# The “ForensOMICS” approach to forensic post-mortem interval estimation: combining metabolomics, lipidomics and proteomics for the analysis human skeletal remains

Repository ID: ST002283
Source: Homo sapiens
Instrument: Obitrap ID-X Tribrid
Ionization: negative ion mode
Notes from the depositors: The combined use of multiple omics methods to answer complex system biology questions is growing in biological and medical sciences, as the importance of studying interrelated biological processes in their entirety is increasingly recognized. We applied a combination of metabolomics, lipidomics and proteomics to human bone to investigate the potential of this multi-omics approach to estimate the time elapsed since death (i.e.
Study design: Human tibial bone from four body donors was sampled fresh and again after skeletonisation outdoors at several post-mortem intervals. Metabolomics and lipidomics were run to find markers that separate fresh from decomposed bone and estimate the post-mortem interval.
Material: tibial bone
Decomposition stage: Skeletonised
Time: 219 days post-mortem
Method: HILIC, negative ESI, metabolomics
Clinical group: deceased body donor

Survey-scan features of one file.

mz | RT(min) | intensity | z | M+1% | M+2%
669.543 | 6.99 | 2.9e4 | - | - | -
703.508 | 7.00 | 1.5e5 | - | - | -
1109.698 | 7.00 | 9.3e4 | 1 | 69 | 52
754.581 | 7.00 | 6.0e4 | 1 | 65 | -
922.598 | 7.00 | 5.5e4 | 1 | 56 | -
1119.727 | 7.00 | 4.2e4 | 1 | 60 | -
699.495 | 7.00 | 3.7e4 | - | - | -
688.421 | 7.00 | 3.3e4 | - | - | -
512.430 | 7.00 | 2.9e4 | - | - | -
716.565 | 7.00 | 2.7e4 | - | - | -
919.548 | 7.01 | 1.1e5 | - | - | -
675.565 | 7.01 | 6.8e4 | 1 | 47 | -
770.492 | 7.01 | 4.7e4 | 1 | 53 | -
988.538 | 7.01 | 3.7e4 | - | - | -
988.706 | 7.01 | 3.3e4 | - | - | -
749.531 | 7.01 | 3.3e4 | - | - | -
1055.522 | 7.01 | 2.8e4 | 1 | 59 | -
657.531 | 7.03 | 3.5e4 | - | - | -
1175.785 | 7.03 | 3.3e4 | - | - | -
947.610 | 7.03 | 2.8e4 | - | - | -
833.634 | 7.04 | 9.0e4 | 1 | 53 | -
687.542 | 7.04 | 6.9e4 | 1 | 48 | -
823.607 | 7.04 | 6.8e4 | 1 | 51 | 40
920.552 | 7.04 | 5.5e4 | - | - | -
987.535 | 7.04 | 4.7e4 | - | - | -
561.345 | 7.04 | 2.7e4 | - | - | -
690.494 | 7.05 | 6.2e4 | 1 | 35 | -
586.503 | 7.05 | 3.8e4 | 1 | 50 | -
951.622 | 7.05 | 3.0e4 | - | - | -
710.521 | 7.06 | 1.5e5 | 1 | 46 | 38
775.546 | 7.06 | 1.4e5 | 1 | 49 | 15
834.527 | 7.06 | 6.9e4 | 1 | 61 | -
698.495 | 7.06 | 3.6e4 | - | - | -
1138.805 | 7.06 | 3.0e4 | - | - | -
602.489 | 7.07 | 1.3e5 | 1 | 45 | -
1174.782 | 7.07 | 4.7e4 | - | - | -
623.498 | 7.07 | 3.4e4 | - | - | -
762.565 | 7.07 | 3.3e4 | - | - | -
1176.785 | 7.07 | 2.9e4 | - | - | -
635.502 | 7.08 | 1.1e5 | 1 | 53 | -
